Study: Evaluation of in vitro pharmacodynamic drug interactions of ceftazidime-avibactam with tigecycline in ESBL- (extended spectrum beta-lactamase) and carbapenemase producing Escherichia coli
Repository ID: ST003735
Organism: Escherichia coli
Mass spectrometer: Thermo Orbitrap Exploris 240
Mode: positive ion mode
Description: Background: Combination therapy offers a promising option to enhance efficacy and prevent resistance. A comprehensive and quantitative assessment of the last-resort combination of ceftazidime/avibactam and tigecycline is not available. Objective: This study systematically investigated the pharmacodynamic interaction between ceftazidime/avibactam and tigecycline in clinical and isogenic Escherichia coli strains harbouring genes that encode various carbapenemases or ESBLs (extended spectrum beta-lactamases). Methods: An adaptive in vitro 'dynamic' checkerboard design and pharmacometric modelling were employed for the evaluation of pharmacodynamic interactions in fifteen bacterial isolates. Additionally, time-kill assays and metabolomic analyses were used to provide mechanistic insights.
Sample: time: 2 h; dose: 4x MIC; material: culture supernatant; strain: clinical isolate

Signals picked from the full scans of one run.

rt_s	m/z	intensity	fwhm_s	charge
769	271.103	6.8e5	6	-
769	385.195	5.8e5	11	-
770	367.197	1.7e6	6	1
770	532.283	8.5e5	7	-
771	212.066	1.1e6	6	-
771	393.180	6.9e5	6	1
771	590.788	6.7e5	13	1
774	245.077	1.5e6	6	1
774	416.748	6.4e5	9	2
774	258.145	6.1e5	7	-
774	386.214	1.7e6	6	1
775	310.187	3.1e6	5	1
775	374.215	1.1e6	6	-
776	227.114	1.5e6	7	-
776	285.203	1.4e6	5	-
776	278.153	7.9e5	5	-
776	221.077	7.4e5	7	-
777	175.088	5.7e5	6	-
779	72.081	3.8e6	9	-
779	157.108	2.0e6	7	1
779	399.238	1.9e6	9	1
779	180.135	1.0e6	7	-
779	364.135	8.7e5	5	-
780	523.342	5.6e6	6	1
780	697.453	2.1e6	5	1
780	130.097	2.0e6	8	-
780	355.250	1.1e6	7	-
780	371.212	6.8e5	6	-
780	512.293	6.7e5	7	-
781	158.092	6.9e6	3	1
781	175.123	3.7e6	8	1
781	197.101	1.1e6	8	-
782	175.112	1.5e6	9	-
784	171.149	6.1e5	8	-
784	633.338	5.9e5	10	2
785	375.224	1.3e6	7	-
786	118.086	5.2e6	10	-
786	416.225	8.3e5	10	1
787	285.084	1.5e6	8	1
787	429.245	6.0e5	7	1
788	401.214	1.0e6	6	1
788	201.111	7.4e5	7	2
789	118.086	5.7e6	18	-
789	72.081	3.7e6	7	-
789	239.114	5.7e5	5	-
789	131.129	5.4e6	6	1
789	244.165	5.1e6	20	1
789	90.055	3.5e6	18	-
789	311.173	7.8e5	6	-
789	479.724	7.2e5	7	2
790	103.123	3.1e6	4	-
790	303.112	1.5e6	6	1
790	272.172	1.5e6	21	-
790	569.777	7.4e5	7	2
790	256.645	5.7e5	6	-
793	512.282	1.1e6	9	1
793	86.094	1.1e6	7	-
793	86.099	6.4e5	8	-
794	104.126	7.0e6	12	-
794	346.208	2.7e6	7	1
794	86.098	1.5e6	4	-
794	69.070	8.4e5	10	-
794	86.100	6.6e5	6	-
794	86.107	6.3e5	5	-
795	225.127	4.4e6	11	1
795	86.094	2.4e6	4	-
795	213.098	1.3e6	10	-
795	286.151	7.7e5	5	-
796	371.232	1.2e6	11	-
797	147.116	4.6e6	7	-
797	147.088	9.9e5	6	-
797	101.107	8.6e5	9	-
797	228.418	5.9e5	12	-
797	477.270	5.7e5	6	-
798	147.116	3.8e6	7	-
798	149.117	2.0e6	8	-
798	317.193	7.1e5	8	-
798	228.416	6.6e5	17	-
799	147.109	4.7e6	7	-
799	439.218	4.0e6	7	1
799	136.106	2.1e6	9	-
799	147.118	1.7e6	6	-
799	358.208	1.5e6	13	1
799	147.106	9.2e5	7	-
799	147.120	6.4e5	7	-
800	173.128	9.2e5	13	-
800	147.137	8.1e5	9	-
800	373.208	7.0e5	7	-
801	70.065	3.6e6	7	-
801	542.292	1.5e6	9	1
801	147.089	5.8e5	9	-
802	277.139	2.5e6	6	1
802	396.236	7.4e5	10	2
802	459.267	6.9e5	7	-
803	333.213	5.5e6	8	1
803	375.223	4.5e6	6	1
804	490.250	4.1e6	6	1
804	262.139	2.8e6	6	1
804	557.303	2.8e6	7	1
804	331.208	1.4e6	7	1
805	507.277	2.7e6	10	2
805	218.150	2.5e6	7	1
805	376.219	7.6e5	6	1
805	388.219	7.4e5	12	1
805	390.198	5.7e5	7	-
806	695.328	1.0e6	12	2
806	494.308	9.1e5	12	-
807	205.118	6.8e5	6	-
808	258.145	8.8e5	7	1
809	249.045	1.9e6	6	-
809	245.038	1.6e6	7	-
809	241.031	9.9e5	7	-
810	285.203	3.1e6	8	1
811	304.161	1.6e6	6	1
811	304.174	7.8e5	6	-
811	143.105	7.0e5	6	-
812	90.055	3.5e6	17	-
812	72.081	3.3e6	13	-
813	690.813	8.4e5	11	2
814	213.098	5.8e6	6	1
814	150.058	3.8e6	13	-
815	118.086	5.3e6	55	-
815	72.081	3.4e6	4	-
815	276.166	3.0e6	7	1
815	104.070	2.3e6	36	-
815	501.375	1.3e6	11	1
815	662.311	6.8e5	20	-
815	526.243	6.2e5	13	2
816	690.312	1.1e6	12	1
817	290.146	1.1e6	5	1
817	251.191	8.6e5	9	2
817	289.187	8.2e5	8	1
818	397.256	2.8e6	8	1
818	427.709	1.1e6	10	2
818	409.753	7.9e5	9	-
819	354.177	1.0e6	6	1
819	360.199	8.8e5	7	1
820	70.065	5.4e6	17	-
820	247.153	7.8e5	6	-
820	243.109	7.0e5	8	-
821	276.155	2.5e6	6	1
821	766.869	7.0e5	12	2
822	115.086	6.4e6	5	1
823	72.081	3.8e6	9	-
823	90.055	3.5e6	5	-
824	70.065	7.0e6	35	1
824	490.250	2.2e6	7	1
824	134.100	1.3e6	6	-
825	301.223	3.0e6	16	1
825	481.316	7.4e5	6	1
825	150.058	3.8e6	7	-
825	262.139	3.3e6	6	1
825	258.194	9.8e5	7	1
825	240.171	8.1e5	8	1
826	129.102	4.0e6	9	-
827	588.407	3.4e6	8	1
827	294.707	2.9e6	8	2
828	439.195	7.3e5	7	2
829	450.712	7.6e5	7	2
829	577.775	7.3e5	18	2
829	266.166	6.3e5	7	2
829	526.298	6.2e5	10	1
830	374.214	6.7e5	7	-
831	150.058	3.7e6	11	-
831	243.109	1.7e6	6	1
831	277.163	1.2e6	9	1
831	534.250	6.2e5	11	2
832	425.262	4.4e6	10	1
832	213.134	1.4e6	9	2
832	512.282	9.2e5	12	-
832	256.645	8.2e5	14	-
833	72.081	3.5e6	12	-
833	425.214	8.9e5	6	1
833	390.209	6.2e5	9	-
834	276.156	6.2e5	8	-
835	200.139	1.9e6	8	1
835	219.147	1.1e6	13	1
835	240.132	7.3e5	9	1
836	690.312	2.6e6	13	2
836	360.199	1.3e6	6	1
836	467.706	7.2e5	8	2
836	479.222	7.0e5	7	2
837	104.070	2.3e6	13	-
838	74.060	7.6e5	15	-
838	106.050	5.7e5	17	-
839	103.123	3.4e6	6	-
840	90.055	3.3e6	6	-
840	201.123	2.7e6	9	1
840	84.081	1.5e6	14	-
841	218.153	1.4e6	5	-
842	104.070	2.3e6	10	-
843	103.123	3.2e6	8	-
843	577.282	7.4e5	7	1
844	90.055	3.3e6	6	-
844	270.142	5.8e5	11	-
845	294.148	4.4e6	9	1
846	230.150	1.0e6	8	1
846	334.161	9.9e5	6	1
846	249.158	8.3e5	7	1
846	489.241	6.9e5	6	-
847	74.060	7.8e5	55	-
848	88.039	2.2e6	5	1
848	393.199	6.2e5	9	2
848	405.198	6.0e5	6	1
849	503.318	1.0e6	7	1
849	252.163	6.3e5	7	2
850	186.016	6.8e6	9	1
850	405.209	1.0e6	6	1
850	371.025	8.2e5	8	1
850	256.645	8.1e5	7	-
850	476.210	6.1e5	6	1
850	559.788	6.1e5	9	2
850	88.039	2.4e6	10	1
850	84.081	8.2e5	6	-
850	304.161	7.3e5	6	1
851	361.183	4.4e6	6	1
851	275.171	1.0e6	7	1
852	425.214	3.8e6	6	1
852	72.081	3.3e6	5	-
852	303.177	8.6e5	9	-
853	718.865	2.2e6	15	2
853	532.272	8.3e5	6	1
853	84.080	7.8e5	6	-
855	222.656	7.0e5	8	2
856	573.298	1.9e6	7	1
856	719.867	7.2e5	14	-
856	186.124	6.4e5	6	-
857	150.058	3.5e6	13	-
857	72.081	3.3e6	6	-
857	333.188	1.4e6	7	1
857	347.192	6.1e5	9	-
858	163.108	5.8e6	7	1
858	318.213	1.2e6	6	-
858	261.156	1.1e6	7	1
858	145.097	8.3e5	7	-
858	128.070	7.9e5	14	-
859	338.182	3.8e6	7	1
859	529.741	6.5e5	8	2
860	70.065	3.9e6	4	-
860	103.123	2.7e6	6	-
860	494.308	1.0e6	13	-
860	258.145	9.4e5	7	-
860	275.207	8.8e5	19	1
860	377.203	7.1e5	8	1
862	285.165	1.9e6	7	1
863	104.070	1.9e6	7	-
863	668.993	1.1e6	16	3
863	570.785	8.5e5	8	2
863	310.176	3.1e6	7	1
863	297.048	2.7e6	8	1
863	652.820	1.3e6	9	2
863	328.063	1.1e6	6	1
863	669.661	6.1e5	15	-
863	269.161	5.7e5	18	-
864	118.086	5.6e6	5	-
864	72.081	5.3e6	8	-
865	70.065	4.0e6	8	-
865	150.058	4.0e6	26	-
865	130.086	2.0e6	15	-
865	120.065	2.0e6	25	-
865	447.231	1.3e6	6	1
865	84.081	8.4e5	13	-
867	699.851	7.9e5	12	2
867	209.154	6.0e5	6	-
868	190.618	3.0e6	4	2
868	199.633	1.2e6	13	-
869	103.123	2.5e6	28	-
869	391.193	2.1e6	10	1
869	322.708	1.3e6	8	2
869	319.172	1.1e6	6	1
869	590.806	8.9e5	15	1
869	419.237	8.8e5	8	1
869	793.503	6.7e5	6	1
869	613.329	6.0e5	26	-
870	89.107	3.9e6	6	-
870	190.618	2.7e6	6	2
870	360.199	2.7e6	6	1
871	199.131	7.1e6	12	1
872	208.653	4.9e6	9	2
872	89.107	4.6e6	9	1
872	73.084	1.5e6	9	-
872	397.242	9.5e5	5	-
873	90.055	3.0e6	5	-
874	416.298	6.4e6	10	1
874	551.303	3.2e6	6	1
874	277.152	1.4e6	6	-
874	298.137	6.7e5	9	-
874	607.315	6.0e5	6	1
875	305.158	1.5e6	6	-
875	84.081	9.6e5	11	-
875	259.129	8.5e5	6	-
875	251.166	8.5e5	8	2
878	118.086	5.0e6	8	-
878	218.150	4.6e6	6	1
878	639.812	1.0e6	10	2
878	222.656	6.8e5	8	-
879	276.166	2.6e6	6	1
879	216.134	1.2e6	6	1
879	235.142	9.3e5	6	-
879	256.127	5.9e5	6	-
880	363.187	8.0e5	8	1
881	257.053	7.9e5	8	-
881	225.144	7.2e5	6	-
882	291.166	1.2e6	7	1
882	471.329	6.7e5	8	1
882	333.177	5.9e5	7	1
884	266.166	1.4e6	15	2
884	531.324	1.0e6	16	-
884	503.318	9.0e5	7	1
884	252.163	6.1e5	6	2
885	828.401	1.0e6	13	2
885	494.246	9.1e5	12	2
885	427.095	8.2e5	6	1
885	402.209	6.8e5	8	1
885	510.216	6.3e5	7	1
886	275.171	3.0e6	7	1
886	303.177	2.5e6	6	1
886	130.086	1.6e6	31	-
886	84.081	7.8e5	6	-
887	388.292	1.1e6	9	1
887	287.064	5.8e5	9	-
887	248.160	3.5e6	6	1
887	316.690	2.4e6	10	2
887	104.070	2.0e6	22	-
887	632.372	7.5e5	11	1
888	72.081	4.5e6	6	-
890	262.140	5.3e6	6	1
890	719.854	2.1e6	13	2
890	480.239	1.2e6	11	3
890	433.204	9.9e5	6	1
890	287.148	7.3e5	8	2
891	290.146	5.6e6	6	1
891	416.298	2.1e6	7	1
891	208.652	1.8e6	6	2
891	573.288	7.4e5	9	1
891	294.677	5.8e5	6	2
892	374.276	1.7e6	7	1
893	150.058	3.5e6	6	-
893	217.118	1.2e6	7	1
893	84.081	8.6e5	8	-
893	405.198	6.6e5	6	1
893	235.142	6.3e5	6	-
894	377.166	7.8e5	6	1
894	431.236	6.5e5	7	1
896	72.081	4.2e6	9	-
896	150.058	3.5e6	8	-
896	445.313	7.3e5	7	1
896	513.272	6.6e5	10	2
897	436.732	9.2e5	14	2
898	261.156	1.1e6	6	-
898	84.080	7.3e5	5	-
898	390.209	6.4e5	6	1
899	117.074	1.3e6	6	-
899	361.183	2.3e6	7	1
900	398.259	3.3e6	8	1
901	199.131	7.7e5	8	-
902	74.060	6.3e5	7	-
903	333.177	6.0e5	7	-
904	174.135	1.4e6	3	-
904	281.151	7.4e5	7	1
905	304.161	6.2e6	7	1
905	315.700	8.6e5	8	2
906	187.108	1.7e6	7	-
907	84.081	8.0e5	11	-
908	276.155	7.5e6	7	1
908	174.135	4.1e6	6	1
909	363.187	7.8e5	6	1
910	325.160	1.3e6	6	1
910	100.076	1.0e6	237	-
910	391.182	8.6e5	7	1
910	106.050	5.7e5	73	-
911	72.081	4.1e6	12	-
911	104.070	2.0e6	7	-
911	74.060	6.7e5	7	-
911	349.172	5.8e5	6	1
912	70.065	4.2e6	27	-
912	150.058	3.8e6	13	-
912	555.288	9.2e5	10	2
912	290.146	6.6e5	6	-
913	103.123	1.7e6	7	-
913	194.649	1.9e6	9	2
914	104.070	2.0e6	4	-
915	732.352	1.1e6	22	2
916	146.129	2.6e6	6	1
916	473.344	1.7e6	8	1
916	488.571	8.8e5	21	3
919	150.058	4.0e6	7	-
919	104.070	2.0e6	10	-
919	103.123	1.8e6	7	-
921	262.151	1.1e6	6	1
921	494.246	1.1e6	8	2
921	489.339	8.8e5	8	1
921	499.754	8.3e5	12	2
922	517.334	2.4e6	8	1
922	103.123	1.5e6	6	-
922	259.171	6.7e5	8	2
923	72.081	3.7e6	6	-
923	479.919	5.7e5	16	3
924	383.240	1.7e6	8	1
925	436.714	1.1e6	13	2
